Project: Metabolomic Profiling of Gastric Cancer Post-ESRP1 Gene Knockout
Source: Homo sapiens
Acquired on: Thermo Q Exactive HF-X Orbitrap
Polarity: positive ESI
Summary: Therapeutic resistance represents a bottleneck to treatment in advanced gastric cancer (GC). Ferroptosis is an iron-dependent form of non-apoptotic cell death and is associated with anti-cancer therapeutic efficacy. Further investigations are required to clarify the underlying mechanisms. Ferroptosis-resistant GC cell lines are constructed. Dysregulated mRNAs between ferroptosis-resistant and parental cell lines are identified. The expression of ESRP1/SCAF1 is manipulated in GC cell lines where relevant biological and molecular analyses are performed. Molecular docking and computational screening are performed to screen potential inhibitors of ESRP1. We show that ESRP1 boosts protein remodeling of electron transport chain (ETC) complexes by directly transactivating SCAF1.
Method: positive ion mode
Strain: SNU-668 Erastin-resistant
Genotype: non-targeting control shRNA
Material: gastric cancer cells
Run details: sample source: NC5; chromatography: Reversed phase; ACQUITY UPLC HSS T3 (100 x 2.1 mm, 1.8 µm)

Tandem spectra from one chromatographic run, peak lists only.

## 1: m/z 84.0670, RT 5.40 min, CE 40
(72.0283,999)|(63.0230,453)|(53.0027,48)|(81.0330,44)
(56.0581,35)|(56.0498,35)|(55.0547,32)

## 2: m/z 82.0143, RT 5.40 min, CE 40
(71.0296,999)|(62.0243,579)|(82.0142,165)|(55.0548,95)
(80.0348,35)

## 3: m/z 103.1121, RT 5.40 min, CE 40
(71.0296,999)|(62.0244,349)|(100.0245,335)|(82.0142,305)
(80.0349,94)|(61.0847,62)|(60.0814,55)|(101.0254,42)
(83.0149,30)|(58.0656,30)|(95.0489,24)

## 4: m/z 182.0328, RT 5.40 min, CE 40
(105.0336,999)|(117.9906,451)|(113.9637,353)|(100.0244,319)
(99.9801,240)|(82.0142,218)|(117.0397,205)|(58.9982,149)
(136.0010,109)|(140.0560,107)|(56.9427,104)|(119.0553,100)
(58.9539,99)|(141.9586,96)|(97.9688,91)|(99.0289,87)
(77.0390,70)|(118.0363,59)|(118.9915,57)|(142.0705,50)
(141.0075,47)|(137.0665,46)|(159.9692,46)|(95.0495,44)
(116.9885,42)|(72.9378,41)|(134.9986,36)|(158.0669,34)

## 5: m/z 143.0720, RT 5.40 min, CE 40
(119.9877,999)|(60.9512,592)|(101.9779,424)|(60.9961,348)
(137.9978,242)|(59.9991,230)|(101.0261,225)|(102.0216,211)
(119.0370,203)|(84.0108,167)|(118.0419,157)|(98.0976,127)
(83.0155,113)|(120.9893,106)|(58.9986,98)|(139.0003,79)
(82.0143,73)|(98.0610,65)

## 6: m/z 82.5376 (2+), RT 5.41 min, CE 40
(71.0296,999)|(62.0243,523)|(71.5301,193)|(72.0283,133)
(100.0246,128)|(55.0548,117)|(62.5249,88)|(63.0230,64)
(80.0348,34)|(82.5375,23)

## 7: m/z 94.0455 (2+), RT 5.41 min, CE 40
(71.0296,999)|(62.0243,576)|(71.5302,186)|(72.0283,151)
(62.5251,93)|(82.0141,92)|(100.0245,78)|(63.0229,74)
(80.0348,27)|(82.5374,27)

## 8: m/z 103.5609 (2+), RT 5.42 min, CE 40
(71.0295,999)|(62.0244,348)|(82.0141,324)|(100.0246,306)
(71.5303,169)|(72.0283,130)|(80.0352,70)|(82.5367,57)
(61.0847,52)|(62.5250,51)|(83.0155,50)|(118.0346,45)
(101.0258,42)|(102.0220,41)|(60.0813,41)|(84.0115,40)
(80.5352,25)|(95.0489,24)|(63.0232,22)

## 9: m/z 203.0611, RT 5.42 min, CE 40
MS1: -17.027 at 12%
(119.9878,999)|(78.9615,569)|(101.9777,391)|(192.9873,351)
(60.9510,310)|(157.0391,303)|(137.9982,288)|(117.0402,232)
(58.9982,167)|(139.0189,165)|(174.9755,150)|(180.9598,149)
(162.0323,130)|(100.0244,117)|(180.0447,113)|(99.0296,111)
(118.9867,110)|(82.0141,109)|(164.9903,108)|(157.0700,107)
(136.9968,105)|(118.0411,103)|(100.9769,99)|(191.1243,99)
(120.9887,94)|(179.9884,94)|(119.0370,90)|(101.0254,86)

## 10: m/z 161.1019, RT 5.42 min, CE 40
(119.9876,999)|(58.9983,655)|(78.9614,635)|(101.9773,515)
(60.9510,453)|(133.0648,426)|(117.0397,402)|(137.9984,386)
(128.0190,228)|(119.0371,210)|(77.9654,207)|(99.0294,176)
(133.0344,168)|(118.9919,159)|(96.9722,155)|(118.0401,151)
(119.0551,147)|(59.9990,147)|(101.0265,139)|(59.9547,116)
(60.9959,115)|(157.0704,112)|(135.0505,108)|(110.0085,102)
(120.0238,92)|(100.9809,92)|(77.0085,91)|(76.9644,83)

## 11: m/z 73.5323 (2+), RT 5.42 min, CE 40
(71.0296,999)|(62.0243,318)|(100.0246,183)|(82.0141,140)
(71.5302,134)|(72.0283,117)|(55.0548,54)|(91.0579,52)
(62.5251,50)|(80.0349,49)|(63.0226,37)|(118.0364,23)
(101.0261,22)

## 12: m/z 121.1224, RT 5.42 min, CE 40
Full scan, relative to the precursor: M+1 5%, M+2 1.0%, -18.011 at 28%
(104.0581,999)|(93.0700,834)|(107.0729,722)|(65.0389,531)
(79.0540,452)|(103.0545,378)|(59.0823,372)|(62.9474,346)
(62.9399,337)

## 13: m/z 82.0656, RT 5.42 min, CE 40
(71.0296,999)|(62.0243,612)|(55.0548,96)|(80.0347,25)

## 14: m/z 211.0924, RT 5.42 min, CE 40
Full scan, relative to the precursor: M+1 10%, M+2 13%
(128.0193,999)|(86.9931,644)|(147.0502,540)|(68.9827,505)
(105.0034,384)|(110.0087,357)|(82.0141,219)|(170.0668,129)
(129.0202,111)|(165.0625,106)|(100.0251,98)|(59.0497,96)
(87.9938,88)|(69.9836,83)|(148.0512,75)|(129.0402,70)
(111.0108,59)|(192.9418,54)|(146.0300,52)|(70.0657,48)
(164.9910,44)

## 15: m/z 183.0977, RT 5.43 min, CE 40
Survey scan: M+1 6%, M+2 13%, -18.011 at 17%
(105.0336,999)|(100.0244,303)|(113.9636,301)|(82.0142,230)
(117.0397,211)|(58.9984,155)|(119.9876,143)|(119.0556,109)
(99.0295,97)|(140.0551,93)|(141.9579,91)|(56.9427,84)
(97.9688,84)|(101.9770,78)|(77.0389,56)|(72.9375,55)
(118.0363,51)|(137.0660,50)|(159.9692,50)|(118.9915,47)
(137.9983,47)|(95.0493,46)|(142.0714,46)|(101.0255,46)
(106.0369,45)|(162.9930,39)|(60.9512,35)|(131.9739,33)

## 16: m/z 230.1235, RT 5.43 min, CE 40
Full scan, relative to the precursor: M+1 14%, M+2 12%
(147.0502,999)|(86.9931,947)|(68.9826,582)|(105.0033,574)
(128.0191,497)|(170.0654,194)|(110.0087,179)|(165.0624,158)
(148.0522,149)|(129.0400,129)|(84.9598,115)|(172.9781,107)
(87.9933,94)|(189.0979,88)|(164.9924,81)|(156.9192,81)

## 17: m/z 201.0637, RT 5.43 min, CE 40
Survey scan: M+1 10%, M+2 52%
(156.0385,999)|(117.9904,540)|(76.9644,340)|(99.9800,320)
(155.0469,311)|(190.9881,269)|(136.0003,171)|(58.9538,136)
(117.0393,130)|(119.0725,123)|(118.0651,109)|(116.9882,108)
(58.9982,104)|(162.9931,91)|(119.0550,89)|(172.9787,84)
(137.0215,84)|(98.9781,83)|(99.0296,77)|(144.9835,73)
(154.0421,65)|(118.9919,63)|(157.0705,63)|(191.9899,62)
(178.0484,61)|(94.9746,56)|(100.0249,56)|(160.0387,55)

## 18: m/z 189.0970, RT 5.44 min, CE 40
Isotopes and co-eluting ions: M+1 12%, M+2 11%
(86.9930,999)|(105.0034,761)|(68.9826,543)|(147.0499,342)
(87.9940,119)|(106.0044,94)|(148.0515,64)|(69.9834,61)
(165.0615,48)|(123.0137,44)|(129.0386,34)

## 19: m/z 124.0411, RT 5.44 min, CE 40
(102.0220,999)|(101.0257,960)|(84.0116,721)|(83.0153,585)
(124.0392,484)|(107.0797,265)|(106.0730,264)|(120.0328,152)
(82.0139,142)|(100.0250,116)|(119.0359,100)|(69.0335,81)
(119.0183,79)

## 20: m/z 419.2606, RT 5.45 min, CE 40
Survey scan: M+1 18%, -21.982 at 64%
(419.2608,999)|(149.0228,12)|(71.0856,9)|(57.0701,7)
(70.0654,5)

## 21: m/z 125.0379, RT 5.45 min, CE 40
(84.9599,999)|(102.0222,615)|(84.0116,474)|(106.0740,228)
(107.0800,201)|(100.0249,106)|(120.0339,99)|(108.0454,90)
(105.0672,86)|(98.1015,72)|(97.0953,65)|(108.0845,59)
(69.0337,56)

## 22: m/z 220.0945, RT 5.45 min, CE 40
(76.9643,999)|(117.9898,531)|(137.0219,369)|(155.0319,357)
(99.9801,347)|(201.9730,306)|(58.9540,237)|(202.9731,228)
(136.0003,215)|(160.0373,212)|(192.9874,199)|(205.1582,196)
(94.9748,189)|(191.9903,178)|(178.0480,165)|(173.9786,120)
(136.9993,115)|(118.9902,114)|(197.0800,103)|(179.0709,98)
(100.9759,87)|(174.9772,77)|(77.9650,75)|(80.0827,64)
(117.0393,62)|(153.8233,57)

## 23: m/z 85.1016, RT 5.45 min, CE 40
(56.9654,999)|(69.0705,849)|(69.0341,763)|(68.0245,519)
(58.0662,436)

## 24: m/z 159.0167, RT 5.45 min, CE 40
(117.9905,999)|(76.9643,632)|(117.0397,590)|(99.9801,516)
(58.9539,403)|(136.0009,303)|(58.9984,295)|(100.0242,272)
(82.0142,222)|(99.0292,202)|(119.0551,163)|(94.9747,137)
(135.0502,124)|(118.0397,99)|(118.9920,83)|(113.9639,69)
(140.0553,68)|(137.0656,63)|(131.0849,56)|(77.0086,55)
(155.0318,53)|(137.0212,48)|(117.0696,43)|(137.0006,41)
(100.9815,40)|(119.0372,38)|(117.0098,30)|(145.1004,30)

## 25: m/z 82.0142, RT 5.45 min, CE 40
(71.0295,999)|(62.0243,591)|(82.0141,152)|(55.0548,92)
(80.0348,33)

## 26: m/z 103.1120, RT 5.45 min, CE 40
(71.0295,999)|(62.0244,396)|(100.0244,319)|(82.0141,315)
(80.0349,74)|(61.0846,52)|(101.0254,33)|(60.0815,27)
(83.0152,25)|(95.0489,22)|(58.0659,22)|(72.0284,22)

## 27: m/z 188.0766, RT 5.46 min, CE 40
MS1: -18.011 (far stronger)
(86.9930,999)|(105.0034,769)|(68.9826,553)|(147.0502,425)
(128.0191,127)|(146.0602,85)|(123.0132,64)|(165.0618,55)
(110.0088,50)|(146.0312,49)|(129.0400,44)|(118.0649,38)
(100.0248,29)|(82.0143,24)|(144.0797,22)|(118.0353,20)

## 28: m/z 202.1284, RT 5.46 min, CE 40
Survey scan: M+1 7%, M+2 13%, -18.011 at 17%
(156.0384,999)|(119.9876,179)|(117.0399,138)|(78.9615,111)
(58.9983,105)|(101.9770,97)|(119.0720,89)|(118.0654,88)
(191.9900,86)|(100.0241,79)|(118.9908,76)|(157.0401,72)
(119.0573,72)|(192.9869,70)|(157.0709,64)|(99.0292,59)
(82.0142,56)|(137.9981,50)|(139.0183,43)|(60.9511,42)
(117.9906,42)|(173.9801,41)|(137.0653,40)|(140.0560,39)
(99.9799,38)|(142.0715,35)|(164.9917,33)|(100.9797,33)

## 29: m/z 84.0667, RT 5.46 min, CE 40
(72.0283,999)|(63.0230,439)|(81.0335,37)|(53.0027,36)
(56.0501,34)|(56.0582,33)|(55.0547,21)

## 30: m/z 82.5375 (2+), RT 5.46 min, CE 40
(71.0295,999)|(62.0243,535)|(71.5301,180)|(72.0282,140)
(100.0244,131)|(55.0548,120)|(62.5249,95)|(63.0230,64)
(80.0347,31)
